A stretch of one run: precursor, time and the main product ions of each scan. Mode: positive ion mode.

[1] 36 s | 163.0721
#;m/z;abundance
1;84.950;105
2;100.992;65
3;105.033;876
4;106.042;43
5;127.081;99
6;137.132;65
7;139.980;56
8;149.047;91
9;163.075;1000

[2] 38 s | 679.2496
#;m/z;abundance
1;337.102;741
2;338.104;132
3;365.135;1000
4;366.138;237
5;367.144;52

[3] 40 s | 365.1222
#;m/z;abundance
1;110.098;123
2;111.037;219
3;112.088;174
4;123.046;271
5;133.966;142
6;153.089;207
7;155.073;226
8;157.077;148
9;181.037;110
10;185.040;200
11;189.017;116
12;192.905;116
13;193.035;213
14;203.052;187
15;204.977;148
16;207.133;252
17;230.122;161
18;233.080;1000
19;243.099;284
20;244.097;129
21;286.034;161
22;287.051;136
23;291.964;219
24;303.033;207
25;323.992;103
26;339.218;155
27;341.056;194
28;363.161;155
29;363.255;103

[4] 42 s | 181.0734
#;m/z;abundance
1;80.041;64
2;84.960;42
3;88.957;82
4;99.041;69
5;100.895;45
6;105.036;92
7;122.062;67
8;135.039;54
9;137.007;99
10;137.082;176
11;138.066;270
12;139.071;67
13;141.958;62
14;152.070;59
15;154.071;40
16;154.104;52
17;169.033;59
18;181.072;1000

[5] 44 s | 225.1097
#;m/z;abundance
1;90.055;75
2;95.049;47
3;105.018;45
4;107.084;60
5;114.068;40
6;115.007;82
7;122.039;60
8;123.044;45
9;125.046;72
10;136.052;57
11;137.051;60
12;141.958;55
13;147.072;90
14;149.063;135
15;157.088;105
16;158.040;50
17;160.110;77
18;165.083;52
19;167.080;50
20;168.000;65
21;179.065;47
22;179.120;62
23;185.066;70
24;191.055;42
25;193.056;57
26;193.085;70
27;197.077;55
28;207.056;40
29;207.094;80
30;207.142;95
31;209.066;70
32;225.109;1000

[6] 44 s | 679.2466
#;m/z;abundance
1;337.103;625
2;338.107;97
3;365.139;1000
4;366.138;315
5;367.149;54

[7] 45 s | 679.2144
#;m/z;abundance
1;312.862;40
2;337.103;624
3;365.135;1000
4;366.142;338

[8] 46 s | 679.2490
#;m/z;abundance
1;337.104;668
2;338.108;75
3;365.136;1000
4;366.146;131

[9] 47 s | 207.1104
#;m/z;abundance
1;91.051;64
2;97.990;49
3;103.081;69
4;105.033;115
5;106.039;51
6;111.078;64
7;120.913;66
8;121.101;49
9;125.100;49
10;132.047;49
11;136.069;47
12;138.963;49
13;141.094;100
14;146.061;127
15;149.013;71
16;149.068;83
17;150.981;49
18;151.056;83
19;153.085;64
20;155.077;64
21;167.067;59
22;173.071;127
23;181.075;74
24;184.969;51
25;189.112;49
26;190.042;66
27;196.977;69
28;197.011;47
29;207.112;1000

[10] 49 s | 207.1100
#;m/z;abundance
1;105.033;136
2;115.054;59
3;120.030;79
4;122.831;88
5;127.107;108
6;146.058;210
7;163.080;62
8;164.964;51
9;165.111;119
10;165.986;59
11;170.963;85
12;197.005;48
13;207.109;1000

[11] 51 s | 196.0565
#;m/z;abundance
1;109.099;77
2;116.088;56
3;121.027;1000
4;122.028;70
5;123.101;44
6;125.078;63
7;129.995;61
8;130.930;51
9;137.025;65
10;153.062;110
11;154.022;49
12;154.945;91
13;155.963;44
14;164.056;65
15;174.965;77
16;178.051;47
17;186.106;54

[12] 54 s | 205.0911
#;m/z;abundance
1;100.038;84
2;105.033;140
3;117.056;58
4;118.066;55
5;121.040;50
6;125.095;82
7;130.029;79
8;132.044;58
9;140.074;89
10;142.119;42
11;143.074;163
12;145.028;45
13;145.073;61
14;146.060;61
15;147.062;50
16;149.996;68
17;150.093;45
18;151.035;84
19;153.087;47
20;155.000;66
21;170.058;68
22;171.104;45
23;178.993;63
24;181.038;66
25;184.005;71
26;188.068;1000
27;190.075;66
28;193.070;74
29;205.090;53

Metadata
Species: Homo sapiens
Instrument: maXis
Study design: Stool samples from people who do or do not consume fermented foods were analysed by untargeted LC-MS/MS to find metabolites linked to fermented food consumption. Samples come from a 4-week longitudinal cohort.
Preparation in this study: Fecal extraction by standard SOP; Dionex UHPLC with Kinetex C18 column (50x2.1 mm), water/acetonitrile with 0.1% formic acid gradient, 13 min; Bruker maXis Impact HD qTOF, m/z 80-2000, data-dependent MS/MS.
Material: feces
Title: Danone fermentation study
Tags: fecal, fermentation, fermented foods
Accession: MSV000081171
